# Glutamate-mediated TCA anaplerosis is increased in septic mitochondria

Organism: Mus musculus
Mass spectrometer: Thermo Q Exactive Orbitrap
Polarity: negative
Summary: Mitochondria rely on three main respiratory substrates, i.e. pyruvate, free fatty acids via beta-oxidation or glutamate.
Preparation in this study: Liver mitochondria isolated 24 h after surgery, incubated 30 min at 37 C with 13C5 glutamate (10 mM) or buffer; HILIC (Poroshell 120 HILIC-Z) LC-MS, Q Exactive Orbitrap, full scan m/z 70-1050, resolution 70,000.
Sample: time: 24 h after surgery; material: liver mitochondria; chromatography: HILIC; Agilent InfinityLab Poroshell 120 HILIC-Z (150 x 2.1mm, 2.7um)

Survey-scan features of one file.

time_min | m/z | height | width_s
0.77 | 116.929 | 2.2e6 | 3
0.77 | 88.004 | 1.1e6 | 2
0.77 | 105.020 | 9.7e5 | 2
0.77 | 96.960 | 6.1e5 | 2
0.77 | 102.020 | 4.1e5 | 2
0.78 | 115.921 | 9.8e5 | 3
0.79 | 139.000 | 2.1e6 | 2
0.79 | 207.010 | 1.5e6 | 7
0.79 | 164.999 | 1.4e6 | 7
0.79 | 166.995 | 1.3e6 | 3
0.79 | 134.048 | 9.8e5 | 3
0.79 | 127.002 | 8.6e5 | 6
0.79 | 132.868 | 6.6e5 | 6
0.79 | 192.994 | 6.5e5 | 7
0.79 | 137.004 | 5.4e5 | 6
0.79 | 258.988 | 5.0e5 | 3
0.79 | 134.865 | 3.7e5 | 6
0.79 | 168.990 | 3.3e5 | 2
0.79 | 193.030 | 3.0e5 | 3
0.79 | 216.977 | 2.8e5 | 2
0.79 | 118.993 | 2.6e5 | 8
0.79 | 195.026 | 2.3e5 | 2
0.79 | 134.866 | 2.3e5 | 6
0.79 | 142.991 | 2.3e5 | 4
0.79 | 94.993 | 2.2e5 | 7
0.80 | 112.052 | 3.2e5 | 12
0.83 | 197.809 | 8.8e5 | 4
0.83 | 195.811 | 7.1e5 | 4
0.83 | 199.806 | 4.6e5 | 4
0.86 | 160.842 | 4.4e5 | 6
0.87 | 256.992 | 5.4e5 | 7
0.87 | 162.839 | 3.9e5 | 6
0.87 | 219.856 | 2.4e5 | 6
0.87 | 221.853 | 2.3e5 | 6
0.87 | 271.008 | 2.1e5 | 6
0.88 | 187.010 | 2.2e6 | 5
0.88 | 134.048 | 9.0e5 | 30
0.88 | 159.015 | 4.5e5 | 5
0.88 | 176.982 | 3.8e5 | 4
0.88 | 263.036 | 3.4e5 | 7
0.88 | 236.993 | 2.7e5 | 4
0.88 | 188.011 | 2.5e5 | 4
0.89 | 343.038 | 4.7e5 | 4
0.89 | 174.002 | 2.2e5 | 5
0.91 | 145.099 | 5.1e6 | 2
0.91 | 233.000 | 4.7e5 | 7
0.92 | 162.036 | 1.2e6 | 27
0.92 | 204.046 | 4.5e5 | 25
0.92 | 156.044 | 3.2e5 | 16
0.92 | 182.042 | 2.9e5 | 26
0.92 | 313.163 | 2.4e5 | 8
0.93 | 166.072 | 1.4e6 | 13
0.93 | 265.099 | 1.0e6 | 13
0.93 | 386.174 | 2.5e5 | 10
0.94 | 625.187 | 9.1e5 | 10
0.94 | 213.086 | 3.5e5 | 8
0.94 | 344.195 | 2.8e5 | 9
0.94 | 388.221 | 2.2e5 | 8
0.94 | 418.232 | 2.2e5 | 8
0.96 | 173.105 | 4.3e6 | 7
0.96 | 184.137 | 2.5e6 | 7
0.96 | 131.083 | 2.3e6 | 10
0.96 | 227.102 | 2.1e6 | 8
0.96 | 244.142 | 1.4e6 | 11
0.96 | 140.121 | 1.2e6 | 10
0.96 | 255.108 | 9.5e5 | 8
0.96 | 273.158 | 9.1e5 | 10
0.96 | 287.173 | 7.3e5 | 9
0.96 | 266.140 | 5.2e5 | 8
0.96 | 298.139 | 4.7e5 | 8
0.96 | 323.147 | 4.4e5 | 10
0.96 | 120.067 | 3.5e5 | 12
0.96 | 303.168 | 3.2e5 | 10
0.96 | 285.106 | 2.6e5 | 15
0.96 | 214.182 | 2.4e5 | 41
0.97 | 181.092 | 1.4e6 | 11
0.97 | 202.120 | 1.2e6 | 11
0.97 | 283.029 | 9.2e5 | 11
0.97 | 287.111 | 6.4e5 | 9
0.97 | 345.215 | 6.4e5 | 10
0.97 | 217.139 | 6.3e5 | 10
0.97 | 266.173 | 6.2e5 | 10
0.97 | 259.142 | 5.3e5 | 11
0.97 | 317.184 | 3.9e5 | 8
0.97 | 183.131 | 3.4e5 | 10
0.97 | 535.648 | 2.7e5 | 10
0.97 | 372.226 | 2.7e5 | 9
0.97 | 416.253 | 2.6e5 | 10
0.97 | 314.134 | 2.6e5 | 9
0.97 | 365.033 | 2.4e5 | 8
0.98 | 358.210 | 3.0e5 | 10
0.99 | 331.200 | 3.3e5 | 13
0.99 | 391.203 | 2.4e5 | 10
0.99 | 156.078 | 2.1e5 | 10
1.00 | 262.105 | 2.3e5 | 11
1.00 | 315.117 | 2.3e5 | 10
1.02 | 246.147 | 1.7e6 | 11
1.02 | 156.991 | 9.3e5 | 12
1.02 | 242.152 | 4.7e5 | 10
1.02 | 326.171 | 4.3e5 | 9
1.02 | 340.186 | 2.5e5 | 11
1.03 | 232.131 | 2.4e6 | 11
1.03 | 260.137 | 1.3e6 | 12
1.03 | 274.153 | 8.2e5 | 12
1.03 | 301.164 | 5.5e5 | 11
1.03 | 230.127 | 3.8e5 | 12
1.03 | 333.143 | 3.6e5 | 10
1.03 | 359.231 | 2.8e5 | 11
1.03 | 269.126 | 2.4e5 | 8
1.03 | 287.148 | 2.2e5 | 12
1.04 | 272.174 | 1.4e6 | 11
1.04 | 303.132 | 3.0e5 | 9
1.04 | 315.205 | 2.8e5 | 13
1.04 | 329.220 | 2.8e5 | 16
1.05 | 225.100 | 1.2e6 | 12
1.05 | 184.073 | 6.2e5 | 11
1.05 | 216.100 | 3.9e5 | 10
1.05 | 198.089 | 3.5e5 | 10
1.06 | 287.137 | 2.9e5 | 11
1.06 | 347.158 | 2.9e5 | 9
1.07 | 154.063 | 3.3e6 | 12
1.07 | 276.139 | 1.2e6 | 12
1.07 | 259.186 | 6.9e5 | 13
1.07 | 267.147 | 6.2e5 | 12
1.07 | 170.058 | 6.0e5 | 11
1.07 | 246.110 | 5.5e5 | 11
1.07 | 276.121 | 3.8e5 | 12
1.07 | 214.084 | 2.5e5 | 11
1.09 | 230.115 | 3.4e5 | 11
1.10 | 258.183 | 5.4e6 | 13
1.10 | 308.162 | 8.5e5 | 12
1.10 | 253.131 | 7.1e5 | 28
1.10 | 241.095 | 5.0e5 | 14
1.11 | 255.111 | 4.5e5 | 11
1.11 | 304.146 | 3.1e5 | 12
1.13 | 141.017 | 3.0e6 | 4
1.13 | 286.189 | 2.2e6 | 16
1.13 | 202.988 | 7.2e5 | 11
1.13 | 336.169 | 6.2e5 | 10
1.13 | 299.007 | 2.7e5 | 10
1.14 | 290.137 | 3.1e5 | 12
1.21 | 189.067 | 3.0e5 | 7
1.21 | 249.979 | 2.8e5 | 21
1.21 | 212.105 | 2.5e5 | 10
1.26 | 179.015 | 2.4e6 | 19
1.26 | 221.025 | 2.2e6 | 19
1.26 | 181.010 | 1.8e6 | 18
1.26 | 139.000 | 3.5e5 | 18
1.26 | 155.083 | 2.6e5 | 7
1.26 | 279.158 | 2.2e5 | 6
1.27 | 164.999 | 2.3e5 | 16
1.29 | 274.142 | 2.7e6 | 5
1.31 | 292.168 | 4.7e5 | 14
1.31 | 258.147 | 4.0e5 | 4
1.31 | 240.970 | 3.5e5 | 8
1.31 | 207.010 | 2.7e5 | 16
1.32 | 226.120 | 6.6e5 | 4
1.32 | 320.174 | 2.7e5 | 5
1.33 | 302.148 | 1.9e6 | 6
1.34 | 131.046 | 2.4e6 | 2
1.34 | 104.036 | 1.6e6 | 2
1.34 | 260.126 | 1.4e6 | 7
1.35 | 145.062 | 2.6e6 | 2
1.36 | 113.036 | 9.7e5 | 4
1.36 | 74.025 | 8.6e5 | 5
1.36 | 302.102 | 8.4e5 | 4
1.36 | 331.128 | 7.9e5 | 3
1.36 | 239.017 | 7.3e5 | 5
1.36 | 258.071 | 3.1e5 | 2
1.36 | 231.060 | 2.2e5 | 3
1.37 | 124.008 | 3.6e6 | 2
1.37 | 361.139 | 2.6e6 | 3
1.37 | 388.150 | 1.6e6 | 3
1.37 | 471.153 | 1.2e6 | 3
1.37 | 134.046 | 5.8e5 | 4
1.37 | 188.068 | 4.5e5 | 6
1.37 | 573.221 | 3.7e5 | 4
1.37 | 78.959 | 3.7e5 | 4
1.37 | 292.073 | 2.8e5 | 4
1.37 | 334.126 | 2.6e5 | 4
1.37 | 299.098 | 2.2e5 | 3
1.38 | 104.036 | 5.4e6 | 3
1.38 | 202.084 | 4.1e6 | 5
1.38 | 402.166 | 2.5e6 | 4
1.38 | 345.144 | 8.4e5 | 3
1.38 | 288.132 | 7.6e5 | 5
1.38 | 184.073 | 4.2e5 | 4
1.38 | 272.087 | 3.2e5 | 4
1.38 | 113.072 | 2.8e5 | 3
1.38 | 432.177 | 2.6e5 | 5
1.38 | 459.188 | 2.3e5 | 3
1.38 | 418.161 | 2.3e5 | 4
1.39 | 118.051 | 4.6e6 | 2
1.39 | 191.068 | 4.4e6 | 4
1.39 | 88.041 | 2.2e6 | 5
1.39 | 161.057 | 2.2e6 | 6
1.39 | 127.052 | 1.6e6 | 5
1.39 | 381.111 | 1.1e6 | 3
1.39 | 128.036 | 1.1e6 | 5
1.39 | 291.143 | 4.9e5 | 3
1.39 | 79.958 | 4.2e5 | 3
1.39 | 270.122 | 2.8e5 | 4
1.39 | 448.172 | 2.3e5 | 2
1.39 | 154.099 | 2.3e5 | 3
1.39 | 198.089 | 2.2e5 | 4
1.39 | 473.203 | 2.2e5 | 4
1.39 | 418.196 | 2.2e5 | 4
1.39 | 227.066 | 2.1e5 | 5
1.40 | 259.105 | 2.8e6 | 4
1.40 | 218.079 | 1.6e6 | 4
1.40 | 375.155 | 1.1e6 | 4
1.40 | 332.170 | 7.4e5 | 4
1.40 | 284.099 | 3.7e5 | 4
1.40 | 222.077 | 3.2e5 | 4
1.40 | 376.102 | 2.3e5 | 4
1.40 | 286.103 | 2.3e5 | 3
1.40 | 416.182 | 2.1e5 | 3
1.41 | 273.121 | 2.0e6 | 3
1.41 | 186.100 | 1.4e6 | 4
1.41 | 305.159 | 9.8e5 | 3
1.41 | 325.126 | 7.6e5 | 4
1.41 | 346.186 | 4.6e5 | 3
1.41 | 115.088 | 3.2e5 | 4
1.41 | 245.090 | 2.5e5 | 3
1.41 | 362.181 | 2.1e5 | 4
1.42 | 274.142 | 3.2e6 | 4
1.42 | 298.115 | 1.3e6 | 4
1.42 | 215.033 | 4.3e5 | 3
1.42 | 480.185 | 3.7e5 | 3
1.42 | 101.072 | 2.9e5 | 4
1.42 | 376.196 | 2.6e5 | 2
1.42 | 239.078 | 2.5e5 | 7
1.42 | 296.124 | 2.3e5 | 2
1.43 | 246.110 | 3.4e6 | 2
1.43 | 339.142 | 1.0e6 | 4
1.43 | 201.089 | 8.9e5 | 3
1.43 | 369.152 | 7.5e5 | 2
1.43 | 264.110 | 5.5e5 | 3
1.43 | 355.137 | 4.6e5 | 3
1.43 | 192.088 | 3.3e5 | 2
1.43 | 119.035 | 2.7e5 | 6
1.43 | 263.126 | 2.2e5 | 4
1.43 | 171.078 | 2.2e5 | 4
1.44 | 219.099 | 2.1e6 | 2
1.44 | 563.184 | 6.5e5 | 3
1.44 | 503.163 | 6.3e5 | 4
1.44 | 396.164 | 5.6e5 | 2
1.44 | 426.163 | 5.5e5 | 2
1.44 | 185.094 | 3.5e5 | 4
1.44 | 120.012 | 2.4e5 | 4
1.45 | 501.195 | 4.7e6 | 2
1.45 | 507.196 | 4.3e6 | 2
1.45 | 547.200 | 3.8e6 | 2
1.45 | 561.216 | 3.1e6 | 2
1.45 | 466.125 | 2.4e6 | 4
1.45 | 473.164 | 2.2e6 | 2
1.45 | 430.158 | 2.2e6 | 2
1.45 | 556.166 | 1.3e6 | 2
1.45 | 503.174 | 1.3e6 | 2
1.45 | 558.217 | 1.2e6 | 2
1.45 | 600.300 | 1.1e6 | 2
1.45 | 416.142 | 7.4e5 | 2
1.47 | 456.173 | 1.0e6 | 3
1.47 | 101.023 | 4.9e5 | 3
1.47 | 720.205 | 4.2e5 | 4
1.47 | 384.116 | 3.9e5 | 7
1.47 | 321.083 | 2.1e5 | 3
1.48 | 342.121 | 2.5e6 | 3
1.48 | 119.034 | 2.4e6 | 5
1.48 | 113.930 | 1.5e6 | 4
1.48 | 429.126 | 1.4e6 | 5
1.48 | 388.111 | 1.2e6 | 6
1.48 | 445.157 | 1.1e6 | 10
1.48 | 82.586 | 8.8e5 | 4
1.48 | 76.251 | 6.7e5 | 3
1.48 | 114.041 | 5.2e5 | 4
1.48 | 469.132 | 4.9e5 | 5
1.48 | 464.142 | 4.2e5 | 5
1.48 | 521.173 | 2.9e5 | 6
1.48 | 101.020 | 2.3e5 | 5
1.49 | 417.126 | 4.3e6 | 7
1.49 | 76.139 | 3.5e6 | 3
1.49 | 684.198 | 2.2e6 | 5
1.49 | 71.013 | 2.0e6 | 3
1.49 | 431.142 | 1.4e6 | 6
1.49 | 729.229 | 1.2e6 | 6
1.49 | 113.024 | 1.2e6 | 4
1.49 | 170.809 | 1.1e6 | 6
1.49 | 681.209 | 1.0e6 | 4
1.49 | 443.141 | 9.5e5 | 6
1.49 | 101.024 | 8.5e5 | 2
1.49 | 342.952 | 8.4e5 | 6
1.49 | 339.280 | 7.8e5 | 6
1.49 | 688.460 | 7.2e5 | 5
1.49 | 678.050 | 6.7e5 | 5
1.49 | 85.280 | 6.4e5 | 3
1.49 | 339.093 | 5.6e5 | 3
1.49 | 117.124 | 4.4e5 | 5
1.49 | 488.164 | 4.2e5 | 3
1.49 | 435.092 | 3.9e5 | 6
1.49 | 683.699 | 3.2e5 | 5
1.49 | 413.131 | 2.9e5 | 3
1.49 | 441.126 | 2.9e5 | 6
1.49 | 429.162 | 2.7e5 | 3
1.49 | 82.697 | 2.6e5 | 3
1.49 | 128.587 | 2.4e5 | 5
1.49 | 92.326 | 2.4e5 | 6
1.49 | 171.060 | 2.4e5 | 5
1.49 | 682.747 | 2.4e5 | 10
1.49 | 87.046 | 2.4e5 | 3
1.49 | 100.285 | 2.4e5 | 18
1.49 | 459.137 | 2.3e5 | 9
1.49 | 398.800 | 2.3e5 | 6
1.49 | 170.934 | 2.2e5 | 3
1.49 | 682.756 | 2.1e5 | 3
1.50 | 430.122 | 5.4e5 | 5
1.50 | 403.482 | 2.5e5 | 4
1.51 | 179.056 | 2.0e6 | 6
1.52 | 221.067 | 3.1e6 | 5
1.52 | 85.279 | 1.1e6 | 18
1.52 | 341.084 | 5.8e5 | 9
1.52 | 501.220 | 5.3e5 | 8
1.52 | 339.283 | 5.3e5 | 10
1.52 | 341.086 | 4.7e5 | 5
1.52 | 721.198 | 4.6e5 | 9
1.52 | 239.078 | 3.1e5 | 8
1.52 | 89.024 | 1.3e6 | 2
1.52 | 87.009 | 4.5e5 | 3
1.52 | 85.030 | 3.1e5 | 6
1.52 | 131.035 | 2.9e5 | 3
1.52 | 515.127 | 2.3e5 | 13
1.53 | 89.024 | 2.6e6 | 6
1.53 | 101.025 | 1.1e6 | 3
1.53 | 341.092 | 9.5e5 | 14
1.53 | 113.024 | 8.9e5 | 3
1.53 | 209.064 | 7.3e5 | 3
1.53 | 572.232 | 5.5e5 | 6
1.53 | 208.057 | 3.3e5 | 4
1.53 | 546.441 | 2.3e5 | 3
1.54 | 404.105 | 3.0e6 | 25
1.54 | 208.060 | 1.5e6 | 3
1.54 | 545.221 | 1.3e6 | 15
1.54 | 529.226 | 9.8e5 | 20
1.54 | 586.248 | 5.9e5 | 7
1.54 | 209.071 | 3.6e5 | 6
1.54 | 543.205 | 3.5e5 | 6
1.54 | 137.548 | 3.3e5 | 14
1.54 | 232.094 | 2.7e5 | 5
1.54 | 533.168 | 2.4e5 | 8
1.54 | 548.204 | 2.2e5 | 7
1.55 | 148.041 | 9.8e5 | 10
1.55 | 76.139 | 8.6e5 | 3
1.55 | 161.046 | 8.4e5 | 25
1.55 | 574.211 | 4.4e5 | 3
1.55 | 145.062 | 4.3e5 | 18
1.55 | 788.266 | 2.9e5 | 9
1.55 | 219.099 | 2.7e5 | 5
1.55 | 114.042 | 2.2e5 | 9
1.55 | 116.035 | 2.1e5 | 7
1.56 | 79.957 | 1.3e6 | 9
1.56 | 87.045 | 9.5e5 | 14
1.56 | 134.047 | 6.8e5 | 9
1.56 | 342.124 | 4.7e5 | 12
1.56 | 802.281 | 3.1e5 | 13
1.56 | 157.123 | 2.9e5 | 7
1.56 | 99.259 | 2.8e5 | 5
1.56 | 678.046 | 2.7e5 | 11
1.56 | 214.049 | 2.1e5 | 6
1.57 | 209.065 | 1.2e6 | 21
1.57 | 121.030 | 9.7e5 | 15
1.57 | 401.145 | 9.2e5 | 12
1.57 | 180.088 | 7.9e5 | 7
1.57 | 71.013 | 7.5e5 | 6
1.57 | 209.062 | 5.3e5 | 23
1.57 | 341.132 | 4.6e5 | 11
1.57 | 118.051 | 2.2e5 | 9
1.58 | 79.957 | 1.1e6 | 9
1.58 | 75.009 | 9.3e5 | 10
1.58 | 181.010 | 8.3e5 | 4
1.58 | 113.024 | 7.5e5 | 5
1.58 | 452.136 | 7.2e5 | 3
1.58 | 429.156 | 4.3e5 | 18
1.58 | 527.211 | 3.9e5 | 7
1.58 | 546.225 | 3.8e5 | 12
1.58 | 554.194 | 3.3e5 | 6
1.58 | 73.030 | 2.9e5 | 5
1.58 | 99.146 | 2.6e5 | 20
1.59 | 99.147 | 1.1e6 | 5
1.59 | 103.040 | 9.8e5 | 17
1.59 | 76.139 | 8.2e5 | 6
1.59 | 609.190 | 7.4e5 | 3
1.59 | 243.063 | 3.6e5 | 4
1.59 | 205.083 | 2.4e5 | 10
1.60 | 212.075 | 4.1e6 | 9
1.60 | 458.189 | 9.2e5 | 11
1.60 | 267.074 | 6.9e5 | 3
1.60 | 143.035 | 3.5e5 | 22
1.61 | 119.035 | 1.2e6 | 11
1.61 | 473.164 | 1.0e6 | 14
1.61 | 189.088 | 3.0e5 | 14
